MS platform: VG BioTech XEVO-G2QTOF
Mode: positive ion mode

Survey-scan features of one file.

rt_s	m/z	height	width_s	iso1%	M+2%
57	311.128	3.9e4	2	16	9
57	255.108	1.2e3	2	-	-
57	532.221	1.2e3	1	-	-
57	118.075	1.3e3	2	11	-
57	800.303	1.1e3	2	-	-
58	70.066	7.3e3	3	7	-
58	116.071	1.5e5	3	7	-
58	162.076	2.3e3	3	13	-
58	97.029	2.0e3	4	10	-
58	109.030	1.2e3	1	-	-
58	458.187	1.0e4	3	-	-
58	407.114	1.6e3	2	11	-
58	620.240	3.3e3	2	27	-
58	289.093	1.8e3	2	-	-
58	175.108	4.8e3	3	-	-
58	553.120	4.6e3	2	-	-
58	146.092	1.2e3	2	-	-
59	325.113	8.4e3	4	17	-
59	145.050	5.4e3	4	11	-
59	302.135	4.4e3	3	16	-
59	244.093	1.8e3	3	-	-
59	459.189	2.5e3	2	-	-
59	214.056	1.2e3	3	-	-
59	327.122	8.6e3	2	16	8
59	473.162	2.9e3	2	28	-
59	136.062	1.4e3	3	-	-
59	124.039	1.4e3	2	-	-
59	182.031	2.0e3	3	-	-
59	358.099	1.2e4	3	17	12
59	127.039	9.9e3	4	9	-
59	85.029	3.8e3	4	-	-
59	197.049	2.3e3	2	-	-
59	543.132	2.2e3	3	-	-
59	289.091	2.0e3	3	-	-
59	132.048	1.5e3	3	-	-
59	685.238	1.5e3	3	-	-
59	212.059	1.9e4	3	9	-
59	348.070	1.7e3	4	-	-
59	332.134	1.5e3	3	-	-
59	271.082	1.1e3	4	-	-
59	359.103	2.3e3	3	-	-
59	109.028	1.4e3	3	-	-
59	523.187	1.2e3	3	-	-
60	198.043	2.5e3	2	-	-
60	382.083	1.4e3	2	-	-
60	198.062	1.8e3	1	-	-
60	128.053	1.4e3	2	-	-
60	505.174	1.3e3	3	-	-
60	163.060	2.9e3	4	7	-
60	438.055	1.7e3	3	-	-
60	344.083	1.2e3	3	-	-
60	396.053	1.8e3	2	-	-
60	279.048	3.0e3	3	14	-
60	461.206	1.8e3	3	-	-
60	441.100	1.7e3	3	20	-
60	555.134	1.4e3	3	-	-
60	622.254	1.3e3	1	-	-
60	360.096	1.6e3	2	-	-
60	210.062	1.7e3	2	-	-
60	783.213	1.1e3	1	35	13
60	383.080	1.1e3	2	-	-
60	460.203	7.9e3	3	-	-
60	261.037	3.9e3	3	14	-
60	381.080	9.8e3	5	-	-
61	72.081	2.3e3	3	9	-
61	382.082	1.3e3	3	-	-
61	396.058	1.1e3	2	18	-
61	118.086	9.9e3	3	8	-
66	263.088	1.1e3	6	-	-
71	196.046	1.2e3	8	-	-
76	118.087	2.7e3	6	-	-
77	212.059	8.6e3	4	10	-
81	146.092	1.4e3	1	-	-
81	141.959	1.2e3	8	-	-
84	182.031	1.3e3	4	-	-
85	124.040	1.5e3	9	-	-
88	302.135	3.0e3	4	-	-
90	133.032	1.1e3	5	8	-
91	141.959	1.2e3	16	13	-
102	326.968	1.1e3	4	-	-
103	211.965	1.5e3	12	-	-
105	139.003	1.7e3	8	-	-
105	326.970	1.1e3	1	20	-
106	129.019	1.8e3	10	-	-
107	303.952	1.1e3	6	-	-
108	182.082	3.0e3	10	-	-
109	165.055	2.0e3	9	-	-
109	326.968	1.3e3	5	-	-
110	136.076	1.2e3	9	-	-
112	130.032	1.1e3	3	-	-
112	128.054	2.2e3	2	-	-
112	411.011	1.1e3	3	31	-
112	196.047	3.1e4	2	9	11
112	360.098	1.3e3	1	-	-
112	358.100	1.4e4	3	-	-
112	132.048	2.2e3	2	7	8
112	146.064	2.6e3	2	-	-
112	325.080	1.3e3	1	-	-
113	360.094	1.6e3	1	-	-
113	130.050	7.5e3	15	11	-
113	359.103	2.4e3	2	-	-
114	113.035	1.1e3	2	12	18
114	619.133	1.3e3	2	-	-
115	241.156	1.4e3	2	-	-
115	182.082	2.3e4	2	11	1
115	165.055	1.7e4	2	-	-
115	136.076	1.0e4	2	10	-
115	147.045	4.0e3	2	13	-
115	213.124	3.3e3	3	-	-
115	123.045	3.1e3	2	10	-
115	332.135	2.4e3	4	-	-
115	119.050	1.8e3	2	-	-
115	450.196	1.2e3	2	-	-
115	166.059	2.0e3	2	-	-
116	450.202	1.1e3	1	-	-
116	307.083	1.4e3	3	-	-
116	241.156	1.1e3	3	-	-
116	121.065	4.3e3	3	-	-
117	269.108	1.7e3	3	-	-
117	268.105	1.2e4	3	-	-
117	136.063	5.4e3	3	-	-
119	128.071	1.1e3	2	-	-
120	210.063	3.2e3	3	-	-
121	372.116	2.8e3	3	19	-
121	132.103	3.4e4	6	-	-
122	133.106	2.9e3	6	11	-
122	86.097	7.7e3	7	-	-
123	215.140	1.2e3	3	-	-
125	195.070	1.2e3	4	-	-
125	180.089	4.9e3	3	-	-
127	254.164	1.3e3	2	-	-
128	203.082	1.4e3	2	-	-
129	144.048	6.1e3	3	-	-
129	308.100	1.5e3	1	-	-
129	307.104	3.8e3	2	-	-
129	145.050	2.0e3	3	-	-
129	306.101	2.3e4	3	-	-
130	229.108	1.5e3	2	-	-
130	319.047	1.1e3	2	-	-
130	146.060	2.0e3	3	-	-
130	286.093	1.4e3	2	-	-
134	286.140	1.3e3	3	-	-
134	144.048	1.8e3	2	-	-
135	209.045	6.0e3	3	-	-
135	180.066	4.3e3	3	-	-
135	164.071	2.3e3	3	16	-
135	226.072	1.1e4	3	-	-
135	210.077	3.8e3	3	-	-
136	250.095	1.1e3	3	-	-
137	147.048	2.2e3	3	-	-
139	247.131	1.2e3	1	-	-
139	158.962	1.8e3	12	-	-
139	247.129	1.7e3	2	-	-
141	236.132	1.5e3	3	10	-
141	190.127	1.2e3	3	-	-
142	167.090	6.6e3	3	14	-
143	120.081	7.6e4	3	11	-
143	103.054	2.4e3	3	12	-
143	166.087	6.0e4	3	-	-
143	131.049	5.7e3	3	13	-
143	149.060	4.5e3	3	12	-
143	302.124	1.6e3	2	-	-
143	190.087	1.2e3	3	-	-
145	158.082	1.9e3	4	-	-
145	240.051	1.9e4	3	14	2
145	124.040	1.2e3	2	13	-
146	252.074	1.4e3	2	-	-
146	384.115	2.8e3	3	-	-
149	439.219	3.5e3	3	21	-
151	220.118	4.7e3	3	10	-
152	206.045	1.7e3	3	-	-
152	158.961	2.0e3	39	-	-
153	192.142	5.1e3	3	14	7
154	186.957	1.2e3	4	-	-
154	158.081	2.4e3	4	-	-
154	170.082	1.9e3	3	16	-
155	229.155	1.5e3	2	-	-
155	355.113	1.1e3	1	-	-
156	392.101	5.9e3	2	19	5
158	238.094	3.9e3	3	-	-
158	130.066	1.4e3	3	12	-
159	188.111	1.3e3	3	-	-
160	335.111	1.3e3	1	-	-
160	135.102	1.2e3	2	-	-
161	335.109	1.4e3	1	-	-
163	298.097	2.1e3	3	-	-
164	229.155	2.2e3	3	16	-
167	204.142	1.2e3	2	-	-
167	250.146	1.6e3	2	-	-
167	392.147	3.3e3	2	16	-
167	245.095	1.2e3	2	15	-
167	186.956	1.1e3	9	-	-
170	147.063	1.1e3	3	-	-
170	188.071	1.2e5	3	13	-
171	146.060	1.0e4	3	-	-
171	159.092	3.5e3	3	12	-
171	144.081	1.5e3	2	19	-
171	132.081	1.2e3	2	-	-
171	205.097	2.3e4	3	15	-
172	307.168	1.2e3	3	-	-
